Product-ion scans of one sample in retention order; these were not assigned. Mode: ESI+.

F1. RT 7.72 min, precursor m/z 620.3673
{"peaks": [[89.060, 63], [103.076, 999], [104.079, 56], [147.047, 109], [147.101, 258], [159.102, 41], [181.071, 62], [191.073, 41], [207.086, 98], [221.084, 46], [239.095, 245], [240.095, 58], [251.113, 90], [620.368, 73]]}

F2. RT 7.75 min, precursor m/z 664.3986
{"peaks": [[89.060, 181], [91.058, 63], [103.076, 999], [104.079, 67], [133.086, 107], [147.047, 104], [147.101, 245], [155.070, 68], [221.084, 79], [239.095, 467], [240.095, 106], [299.061, 438], [300.062, 366], [301.059, 260]]}

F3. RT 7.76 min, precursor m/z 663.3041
{"peaks": [[89.060, 164], [91.058, 55], [95.016, 41], [103.076, 814], [133.086, 93], [147.047, 78], [147.101, 208], [221.084, 65], [239.095, 340], [281.050, 61], [283.029, 63], [299.061, 999], [300.062, 289], [301.059, 102]]}

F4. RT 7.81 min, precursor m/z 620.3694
{"peaks": [[89.060, 197], [91.058, 73], [103.076, 999], [133.086, 122], [147.047, 94], [147.101, 246], [207.087, 69], [221.084, 88], [239.095, 485], [240.095, 121], [299.061, 423], [300.062, 394], [301.059, 282], [309.278, 117]]}

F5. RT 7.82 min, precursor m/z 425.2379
{"peaks": [[103.076, 999], [104.080, 54], [147.102, 141], [163.063, 71], [167.055, 78], [181.071, 231], [207.087, 150]]}

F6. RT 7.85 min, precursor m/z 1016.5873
{"peaks": [[103.076, 999], [147.047, 67], [147.102, 284], [181.071, 69], [207.087, 103], [225.043, 85], [251.113, 70]]}

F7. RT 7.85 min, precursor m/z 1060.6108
{"peaks": [[103.076, 999], [104.080, 41], [147.047, 71], [147.101, 260], [181.071, 57], [207.087, 78], [225.043, 102], [251.112, 60]]}

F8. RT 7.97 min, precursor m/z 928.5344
{"peaks": [[103.076, 999], [104.079, 47], [147.101, 270], [181.071, 77], [207.087, 100], [225.043, 71], [251.113, 66]]}

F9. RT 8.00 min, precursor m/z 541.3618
{"peaks": [[87.046, 12], [89.060, 42], [91.058, 28], [95.017, 22], [103.076, 253], [104.079, 19], [129.054, 13], [133.086, 21], [147.047, 17], [147.102, 45], [155.070, 17], [225.043, 21], [453.318, 14], [541.361, 999]]}

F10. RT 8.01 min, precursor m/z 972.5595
{"peaks": [[89.060, 43], [91.058, 42], [103.076, 999], [104.080, 49], [147.047, 50], [147.101, 244], [155.070, 44], [181.071, 49], [207.086, 58], [225.043, 107], [251.113, 44], [311.098, 64]]}

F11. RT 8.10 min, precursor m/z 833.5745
{"peaks": [[87.044, 45], [89.060, 132], [91.058, 51], [95.016, 74], [103.076, 999], [104.079, 67], [133.086, 104], [147.047, 81], [147.101, 219], [155.070, 97], [225.042, 52], [551.308, 47]]}

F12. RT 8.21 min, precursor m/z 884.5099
{"peaks": [[89.060, 106], [91.058, 61], [95.016, 48], [103.076, 999], [104.079, 46], [133.086, 52], [147.049, 59], [147.102, 198], [155.070, 77], [225.043, 102], [311.098, 86]]}

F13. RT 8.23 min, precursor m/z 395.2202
{"peaks": [[116.973, 389], [116.986, 248], [158.995, 302], [173.011, 636], [174.990, 780], [177.008, 527], [189.006, 938], [203.021, 266], [331.177, 999], [332.181, 246], [333.173, 282], [349.188, 788], [351.183, 269], [367.198, 293]]}

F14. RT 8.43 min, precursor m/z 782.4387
{"peaks": [[89.060, 85], [91.058, 48], [103.076, 999], [104.079, 45], [115.075, 43], [133.086, 47], [147.047, 110], [147.101, 251], [191.073, 44], [225.043, 326], [226.043, 62], [227.022, 50], [237.079, 66], [782.437, 56]]}

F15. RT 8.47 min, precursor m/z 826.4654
{"peaks": [[87.045, 50], [89.060, 113], [91.058, 81], [103.076, 999], [104.079, 47], [133.086, 72], [147.047, 101], [147.101, 272], [191.073, 47], [225.043, 299], [226.043, 55], [227.022, 50], [237.079, 50], [826.463, 50]]}

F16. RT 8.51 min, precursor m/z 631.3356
{"peaks": [[89.060, 86], [91.058, 53], [95.016, 77], [103.076, 999], [104.080, 49], [133.086, 42], [147.047, 119], [147.101, 174], [195.050, 46], [225.043, 76], [237.083, 156], [249.079, 57]]}

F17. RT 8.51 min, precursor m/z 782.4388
{"peaks": [[89.060, 86], [91.058, 60], [103.076, 999], [104.079, 54], [133.086, 53], [147.047, 106], [147.101, 260], [191.073, 48], [225.043, 281], [226.043, 56], [227.022, 43], [237.079, 59], [782.438, 56]]}

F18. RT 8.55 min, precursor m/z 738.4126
{"peaks": [[89.060, 72], [91.058, 48], [103.076, 999], [104.079, 49], [115.075, 43], [147.047, 118], [147.101, 231], [191.073, 47], [225.043, 282], [226.043, 54], [227.022, 40], [237.079, 80], [738.411, 60]]}

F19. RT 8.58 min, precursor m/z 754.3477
{"peaks": [[89.060, 86], [91.058, 444], [103.076, 529], [133.086, 55], [147.101, 147], [268.978, 81], [285.009, 460], [286.009, 117], [303.020, 77], [355.069, 999], [356.070, 378], [357.068, 132], [373.080, 151], [374.081, 56]]}

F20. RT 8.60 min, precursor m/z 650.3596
{"peaks": [[89.060, 46], [91.058, 42], [103.076, 999], [104.079, 47], [147.101, 235], [181.071, 42], [207.086, 65], [225.043, 213], [226.043, 43], [237.079, 134], [255.089, 51], [281.105, 47]]}

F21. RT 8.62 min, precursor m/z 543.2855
{"peaks": [[89.060, 64], [91.058, 52], [95.016, 41], [103.076, 999], [104.080, 45], [147.047, 55], [147.101, 120], [225.043, 85], [237.083, 290], [238.080, 62], [249.079, 65], [255.089, 42], [299.061, 81], [309.278, 56]]}

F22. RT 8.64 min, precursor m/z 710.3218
{"peaks": [[89.060, 85], [91.058, 439], [103.076, 519], [147.101, 143], [268.978, 76], [285.009, 445], [286.010, 103], [303.020, 81], [309.278, 222], [355.069, 999], [356.070, 370], [357.067, 127], [373.080, 153], [374.080, 66]]}

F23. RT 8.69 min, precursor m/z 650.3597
{"peaks": [[89.060, 44], [91.058, 43], [103.076, 999], [104.079, 48], [147.101, 254], [181.071, 41], [207.087, 67], [225.043, 190], [237.079, 121], [251.112, 45], [255.090, 58], [281.105, 46]]}

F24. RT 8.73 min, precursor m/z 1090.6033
{"peaks": [[89.060, 52], [103.076, 999], [104.079, 50], [147.047, 49], [147.101, 232], [167.055, 41], [181.071, 48], [207.087, 43], [225.043, 42], [237.083, 52], [299.061, 151]]}

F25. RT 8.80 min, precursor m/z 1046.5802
{"peaks": [[89.060, 41], [103.076, 999], [104.080, 52], [147.047, 49], [147.101, 238], [181.071, 44], [237.079, 46], [299.061, 137]]}

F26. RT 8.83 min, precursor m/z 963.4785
{"peaks": [[87.044, 27], [89.060, 70], [95.016, 44], [103.076, 653], [104.079, 28], [133.086, 35], [147.047, 51], [147.101, 136], [225.043, 33], [963.479, 999]]}

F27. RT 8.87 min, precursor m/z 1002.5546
{"peaks": [[89.060, 52], [103.076, 999], [104.080, 42], [147.047, 50], [147.101, 224], [181.071, 42], [237.079, 48], [299.061, 139]]}

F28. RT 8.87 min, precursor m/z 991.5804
{"peaks": [[89.060, 73], [95.016, 37], [103.076, 661], [104.079, 41], [133.086, 39], [147.047, 52], [147.101, 141], [348.180, 50], [621.396, 37], [639.407, 73], [640.411, 34], [813.449, 94], [814.456, 35], [991.586, 999]]}

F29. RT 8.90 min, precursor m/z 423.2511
{"peaks": [[103.076, 501], [116.972, 298], [158.995, 283], [173.011, 535], [174.990, 712], [177.008, 442], [187.029, 247], [189.006, 903], [203.021, 322], [341.198, 300], [359.209, 999], [360.212, 273], [361.204, 291], [377.220, 703]]}

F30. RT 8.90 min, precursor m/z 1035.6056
{"peaks": [[87.045, 46], [89.060, 120], [95.017, 100], [103.076, 999], [104.080, 62], [133.088, 66], [147.047, 81], [147.101, 235], [155.070, 57], [225.046, 40], [348.188, 41], [683.436, 89], [857.478, 82], [1035.613, 903]]}

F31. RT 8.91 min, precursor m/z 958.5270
{"peaks": [[103.076, 999], [104.079, 52], [147.047, 41], [147.101, 243], [181.071, 47], [207.087, 42], [237.079, 53], [299.061, 118]]}

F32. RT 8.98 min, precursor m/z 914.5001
{"peaks": [[89.060, 59], [103.076, 999], [104.080, 58], [147.047, 52], [147.101, 231], [181.071, 41], [225.043, 44], [237.083, 43], [299.061, 109]]}

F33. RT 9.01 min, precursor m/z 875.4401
{"peaks": [[87.045, 44], [89.060, 107], [95.016, 67], [103.076, 999], [104.079, 49], [133.086, 64], [147.047, 73], [147.101, 210], [225.043, 59], [299.062, 41], [875.428, 447]]}

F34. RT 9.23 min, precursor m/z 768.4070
{"peaks": [[89.060, 49], [103.076, 999], [104.079, 49], [147.047, 78], [147.101, 265], [167.055, 121], [225.043, 47], [237.079, 64], [299.061, 127]]}

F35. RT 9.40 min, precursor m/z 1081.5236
{"peaks": [[87.045, 41], [89.060, 96], [95.016, 49], [103.076, 847], [104.080, 70], [133.086, 50], [147.047, 47], [147.101, 208], [255.232, 321], [309.278, 233], [1081.525, 999]]}

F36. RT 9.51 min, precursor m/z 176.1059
{"peaks": [[82.053, 445], [93.045, 114], [94.053, 194], [95.061, 292], [108.068, 120], [120.056, 89], [122.071, 88], [134.071, 593], [135.067, 154], [135.079, 999], [136.074, 95], [136.086, 163], [161.082, 108], [176.106, 683]]}

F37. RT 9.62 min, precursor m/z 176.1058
{"peaks": [[82.053, 405], [93.045, 107], [94.053, 212], [95.061, 278], [108.068, 124], [120.056, 83], [122.071, 90], [134.071, 637], [135.067, 144], [135.079, 999], [136.074, 81], [136.086, 152], [161.082, 101], [176.106, 695]]}

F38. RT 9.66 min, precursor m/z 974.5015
{"peaks": [[87.045, 48], [89.060, 100], [91.058, 61], [103.076, 999], [104.079, 45], [115.076, 44], [117.093, 46], [133.088, 56], [147.047, 91], [147.101, 263], [167.055, 86], [225.043, 43], [239.095, 178], [299.061, 113]]}

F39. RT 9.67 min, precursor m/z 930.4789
{"peaks": [[87.045, 41], [89.060, 79], [91.058, 53], [95.016, 40], [103.076, 999], [104.080, 41], [133.086, 43], [147.047, 98], [147.101, 249], [167.055, 72], [191.073, 42], [237.079, 41], [239.095, 161], [299.061, 102]]}

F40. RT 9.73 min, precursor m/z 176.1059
{"peaks": [[82.053, 366], [93.045, 88], [94.053, 161], [95.061, 239], [108.069, 101], [120.056, 72], [122.071, 72], [134.071, 537], [135.079, 999], [136.074, 61], [136.086, 116], [153.089, 72], [161.082, 93], [176.106, 688]]}

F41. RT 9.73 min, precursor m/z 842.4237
{"peaks": [[89.060, 52], [91.058, 46], [103.076, 999], [104.079, 51], [147.047, 77], [147.101, 264], [167.055, 67], [191.073, 40], [225.043, 43], [237.079, 60], [239.095, 135], [299.061, 108]]}

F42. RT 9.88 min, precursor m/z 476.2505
{"peaks": [[83.050, 42], [111.046, 115], [155.072, 999], [156.076, 86], [173.083, 237], [200.240, 705], [201.241, 171], [217.110, 149], [389.188, 144], [433.207, 781], [434.211, 274]]}

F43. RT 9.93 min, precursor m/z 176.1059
{"peaks": [[82.053, 317], [93.045, 73], [94.053, 173], [95.061, 187], [108.068, 97], [120.056, 59], [122.071, 40], [134.071, 540], [135.079, 999], [136.084, 81], [153.089, 73], [161.082, 82], [176.106, 611]]}

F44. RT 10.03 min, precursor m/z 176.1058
{"peaks": [[82.053, 361], [93.045, 81], [94.053, 167], [95.061, 216], [108.068, 98], [120.056, 73], [122.071, 48], [134.071, 504], [135.079, 999], [136.086, 94], [153.090, 78], [161.082, 97], [176.106, 692]]}

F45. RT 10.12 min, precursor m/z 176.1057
{"peaks": [[82.053, 373], [93.045, 95], [94.053, 172], [95.061, 259], [108.068, 114], [120.056, 87], [122.071, 70], [134.071, 576], [135.079, 999], [136.074, 62], [136.086, 139], [153.089, 73], [161.082, 105], [176.106, 641]]}

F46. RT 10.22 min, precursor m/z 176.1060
{"peaks": [[82.053, 396], [93.045, 102], [94.053, 184], [95.061, 271], [108.068, 118], [120.056, 83], [122.071, 66], [134.071, 575], [135.079, 999], [136.074, 58], [136.086, 133], [153.090, 72], [161.082, 110], [176.106, 640]]}

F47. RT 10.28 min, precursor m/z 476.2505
{"peaks": [[111.045, 50], [155.070, 999], [156.076, 90], [173.081, 245], [200.237, 857], [201.244, 184], [217.107, 208], [389.187, 119], [433.207, 814], [434.210, 248]]}

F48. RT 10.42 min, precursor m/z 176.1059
{"peaks": [[82.053, 342], [93.045, 71], [94.053, 177], [95.061, 195], [108.068, 92], [120.056, 65], [134.071, 503], [135.079, 999], [136.084, 76], [153.089, 78], [161.082, 89], [176.106, 678]]}

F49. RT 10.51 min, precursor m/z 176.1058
{"peaks": [[82.053, 362], [93.045, 88], [94.053, 172], [95.061, 212], [108.069, 98], [120.056, 66], [122.071, 46], [134.071, 536], [135.079, 999], [136.074, 48], [136.086, 100], [153.090, 77], [161.082, 91], [176.106, 648]]}

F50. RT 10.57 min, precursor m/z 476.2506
{"peaks": [[111.045, 122], [155.070, 999], [156.076, 87], [173.081, 242], [200.237, 836], [201.241, 168], [217.110, 205], [389.188, 89], [433.206, 825], [434.210, 220]]}

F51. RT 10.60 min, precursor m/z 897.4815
{"peaks": [[87.046, 49], [89.060, 122], [91.058, 53], [95.016, 72], [103.076, 999], [104.079, 62], [133.086, 61], [147.047, 67], [147.101, 174], [225.046, 48], [299.061, 40], [309.278, 294]]}

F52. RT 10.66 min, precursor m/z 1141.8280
{"peaks": [[89.060, 104], [103.076, 944], [147.102, 191], [309.284, 78], [1141.830, 999]]}

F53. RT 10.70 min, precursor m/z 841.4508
{"peaks": [[89.061, 131], [91.058, 60], [95.016, 72], [103.076, 999], [104.079, 55], [133.086, 77], [147.047, 70], [147.101, 188], [225.043, 49], [299.061, 44], [309.278, 44]]}

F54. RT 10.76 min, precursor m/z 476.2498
{"peaks": [[111.046, 48], [155.070, 479], [173.083, 115], [200.237, 999], [201.244, 235], [217.110, 81], [389.186, 70], [433.206, 396], [434.210, 114]]}

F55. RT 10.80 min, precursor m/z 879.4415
{"peaks": [[89.061, 82], [90.978, 42], [91.059, 41], [95.017, 43], [103.076, 999], [147.103, 171], [158.966, 76], [225.045, 55], [226.953, 42]]}

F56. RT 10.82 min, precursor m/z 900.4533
{"peaks": [[89.061, 108], [90.978, 153], [103.076, 999], [104.080, 42], [133.087, 70], [147.104, 174], [158.966, 79], [226.952, 158], [299.064, 56]]}

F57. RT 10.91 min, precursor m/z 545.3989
{"peaks": [[200.237, 999], [201.241, 157], [270.315, 381], [271.319, 109]]}

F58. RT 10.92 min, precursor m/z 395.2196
{"peaks": [[116.972, 719], [116.985, 281], [158.996, 295], [173.011, 515], [174.990, 817], [177.006, 477], [189.006, 874], [191.004, 283], [330.819, 288], [331.178, 999], [333.173, 306], [334.819, 410], [349.188, 815], [367.206, 390]]}

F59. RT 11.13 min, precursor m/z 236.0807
{"peaks": [[155.070, 627], [163.028, 279], [169.933, 226], [173.083, 145], [181.038, 119], [183.912, 219], [193.100, 148], [201.926, 286], [203.938, 230], [213.922, 999], [214.085, 191], [219.933, 119], [231.933, 142], [236.080, 828]]}

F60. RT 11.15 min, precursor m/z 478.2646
{"peaks": [[111.045, 119], [155.070, 999], [173.082, 150], [217.108, 178], [282.886, 117], [308.810, 90], [336.807, 239], [351.758, 84], [373.764, 110], [389.187, 94], [414.788, 90], [433.207, 821], [451.741, 330], [455.269, 74]]}

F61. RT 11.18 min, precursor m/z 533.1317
{"peaks": [[102.092, 69], [155.072, 195], [179.000, 576], [245.015, 170], [245.051, 167], [267.057, 345], [271.026, 598], [289.037, 521], [315.053, 283], [333.070, 57], [377.089, 999], [378.090, 289], [505.140, 112], [533.132, 930]]}

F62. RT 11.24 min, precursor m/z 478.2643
{"peaks": [[155.071, 818], [173.083, 96], [217.110, 284], [264.879, 69], [308.811, 116], [336.807, 249], [361.745, 93], [373.768, 102], [379.756, 86], [389.186, 90], [429.756, 117], [433.207, 999], [434.214, 80], [451.743, 305]]}

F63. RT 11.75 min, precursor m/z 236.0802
{"peaks": [[155.070, 150], [163.028, 78], [169.933, 231], [173.083, 49], [183.915, 194], [185.928, 56], [201.923, 249], [203.938, 228], [213.923, 999], [214.089, 50], [214.926, 83], [219.933, 86], [231.933, 170], [236.080, 170]]}

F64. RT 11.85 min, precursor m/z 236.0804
{"peaks": [[155.072, 137], [163.030, 71], [169.933, 205], [173.081, 58], [183.912, 193], [185.929, 50], [193.097, 42], [201.923, 250], [203.938, 210], [213.923, 999], [214.927, 75], [219.933, 103], [231.933, 191], [236.080, 167]]}

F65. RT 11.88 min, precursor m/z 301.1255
{"peaks": [[195.898, 38], [200.880, 26], [206.890, 52], [213.908, 40], [224.898, 202], [251.890, 141], [254.852, 61], [256.854, 33], [267.900, 31], [269.852, 37], [278.874, 36], [286.853, 31], [301.126, 999]]}

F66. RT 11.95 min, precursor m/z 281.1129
{"peaks": [[89.060, 259], [107.072, 280], [149.073, 44], [175.053, 186], [193.062, 76], [193.097, 283], [219.057, 71], [219.080, 999], [220.084, 168], [231.902, 78], [236.880, 58], [237.087, 406], [241.887, 49], [253.885, 98]]}

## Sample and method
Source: Homo sapiens
Mass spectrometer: Q Exactive
Preparation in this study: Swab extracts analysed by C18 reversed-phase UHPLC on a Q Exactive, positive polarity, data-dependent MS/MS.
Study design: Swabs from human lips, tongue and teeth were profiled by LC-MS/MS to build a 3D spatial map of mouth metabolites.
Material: mouth swab
Method: C18 RP-UHPLC, Q Exactive, positive mode
Study: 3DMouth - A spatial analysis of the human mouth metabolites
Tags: Human, Swab, Mouth, Teeth
